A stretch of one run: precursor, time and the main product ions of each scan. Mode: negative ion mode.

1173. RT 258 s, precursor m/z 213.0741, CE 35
m/z (Th)     rel_int
=========================
63.9612      10
64.9690      22
65.9684      1
66.9648      1
92.0493      3
93.0527      3
136.0427     3
137.0463     2
141.0005     3
142.0040     4
146.0965     1
147.0998     8
148.1122     2
149.1154     12
156.0115     2
157.0153     2
213.0779     100

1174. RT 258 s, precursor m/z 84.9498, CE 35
m/z (Th)     rel_int
=========================
68.9550      5
84.9499      100

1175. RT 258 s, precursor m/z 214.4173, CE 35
m/z (Th)     rel_int
=========================
63.9612      6
64.9690      13
65.9570      52
66.9648      100
92.0493      31
93.0334      5
93.0526      3
136.0229     4
138.0385     21
142.9963     39
146.0965     37
147.0997     3
148.1122     58
149.1152     5
150.1186     6
158.0074     19

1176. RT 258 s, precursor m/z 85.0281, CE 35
m/z (Th)     rel_int
=========================
68.9550      100
85.0282      90

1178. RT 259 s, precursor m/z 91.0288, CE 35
m/z (Th)     rel_int
=========================
50.0024      22
59.9660      9
64.0181      5
74.9895      57
75.9467      2
75.9609      10
75.9634      3
91.0289      100

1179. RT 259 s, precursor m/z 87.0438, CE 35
m/z (Th)     rel_int
=========================
67.9911      3
79.0771      3
79.1018      3
87.0439      100

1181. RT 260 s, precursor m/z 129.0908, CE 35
m/z (Th)     rel_int
=========================
56.9005      15
79.0878      16
79.1069      17
85.0282      39
129.0910     100

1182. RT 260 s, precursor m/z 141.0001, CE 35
m/z (Th)     rel_int
=========================
63.9612      31
74.9925      100
141.0005     32

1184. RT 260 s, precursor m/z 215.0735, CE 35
m/z (Th)     rel_int
=========================
63.9612      1
64.9689      1
65.9570      9
66.9648      22
85.0282      6
92.0492      2
93.0527      5
93.9758      1
112.0153     1
113.0233     1
138.0387     2
139.0418     2
142.9964     4
143.9998     5
144.0078     4
147.0998     8
149.1154     13
158.0071     2
159.0105     3
171.0195     1
172.0033     1
215.0735     100

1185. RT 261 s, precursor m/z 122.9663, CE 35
m/z (Th)     rel_int
=========================
56.9946      100
58.0287      19
59.9841      29
62.8845      16
65.0132      16
69.9434      14
78.9381      17
81.0445      89
82.0286      50
82.9530      21
104.0320     16
113.0374     18
114.1233     18

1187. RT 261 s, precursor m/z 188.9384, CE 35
m/z (Th)     rel_int
=========================
56.9946      96
59.9840      17
65.0135      2
82.9528      8
100.9844     2
103.0583     2
127.0758     2
162.9592     3
188.9386     100

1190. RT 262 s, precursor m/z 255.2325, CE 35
m/z (Th)     rel_int
=========================
255.2327     100

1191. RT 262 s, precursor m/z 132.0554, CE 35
m/z (Th)     rel_int
=========================
65.0133      17
67.0289      79
77.0133      9
79.0042      8
81.0446      16
91.0290      100
93.0000      18
102.8767     8
103.9550     9
105.0445     33
132.0557     93

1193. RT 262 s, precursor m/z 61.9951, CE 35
m/z (Th)     rel_int
=========================
60.9919      1
61.9871      100
61.9952      38

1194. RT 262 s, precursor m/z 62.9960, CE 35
m/z (Th)     rel_int
=========================
60.9918      1
62.9961      100

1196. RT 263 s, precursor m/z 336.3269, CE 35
m/z (Th)     rel_int
=========================
58.0286      5
60.9779      2
65.0919      2
72.9447      2
84.9500      2
121.9833     2
210.8353     2
220.2528     7
248.9629     2
307.0936     2
336.3272     100

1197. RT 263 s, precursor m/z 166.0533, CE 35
m/z (Th)     rel_int
=========================
79.9561      48
80.9639      4
166.0534     100

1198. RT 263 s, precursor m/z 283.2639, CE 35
m/z (Th)     rel_int
=========================
283.2640     100

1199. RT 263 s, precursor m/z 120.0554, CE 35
m/z (Th)     rel_int
=========================
61.0797      2
61.0815      2
61.9871      6
65.0133      3
69.1006      2
79.0288      5
93.0085      2
120.0555     100

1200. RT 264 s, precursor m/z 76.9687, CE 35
m/z (Th)     rel_int
=========================
59.9661      3
59.9841      3
76.9688      100

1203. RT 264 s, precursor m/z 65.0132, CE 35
m/z (Th)     rel_int
=========================
64.0054      2
64.9690      2
65.0133      100

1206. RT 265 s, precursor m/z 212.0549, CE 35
m/z (Th)     rel_int
=========================
63.9612      46
64.9690      100
92.0493      30
93.0333      3
134.0270     3
136.0427     20
141.0005     41
146.0964     37
148.1121     59
156.0114     19

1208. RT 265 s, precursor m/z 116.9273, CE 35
m/z (Th)     rel_int
=========================
99.9245      19
116.9273     100

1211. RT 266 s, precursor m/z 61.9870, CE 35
m/z (Th)     rel_int
=========================
60.9919      1
61.9871      100
61.9951      37

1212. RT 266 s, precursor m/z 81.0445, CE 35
m/z (Th)     rel_int
=========================
64.0180      6
65.0133      21
81.0445      100

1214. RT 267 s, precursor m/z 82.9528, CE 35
m/z (Th)     rel_int
=========================
66.9580      5
82.9529      100

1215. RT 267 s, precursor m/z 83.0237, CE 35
m/z (Th)     rel_int
=========================
66.9579      37
83.0238      100

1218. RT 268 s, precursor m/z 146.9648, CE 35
m/z (Th)     rel_int
=========================
61.9871      100
87.0075      4
105.0445     2
119.0241     4

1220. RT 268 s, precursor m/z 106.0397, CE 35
m/z (Th)     rel_int
=========================
59.9953      3
64.0180      11
65.0133      14
79.0289      1
106.0398     100

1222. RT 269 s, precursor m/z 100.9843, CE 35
m/z (Th)     rel_int
=========================
56.9945      100
58.0285      25
59.0374      12
60.9918      41
74.9926      17
78.9212      11
84.9500      15

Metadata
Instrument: Q Exactive
Method: HILIC negative mode DDA
Run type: blank
Title: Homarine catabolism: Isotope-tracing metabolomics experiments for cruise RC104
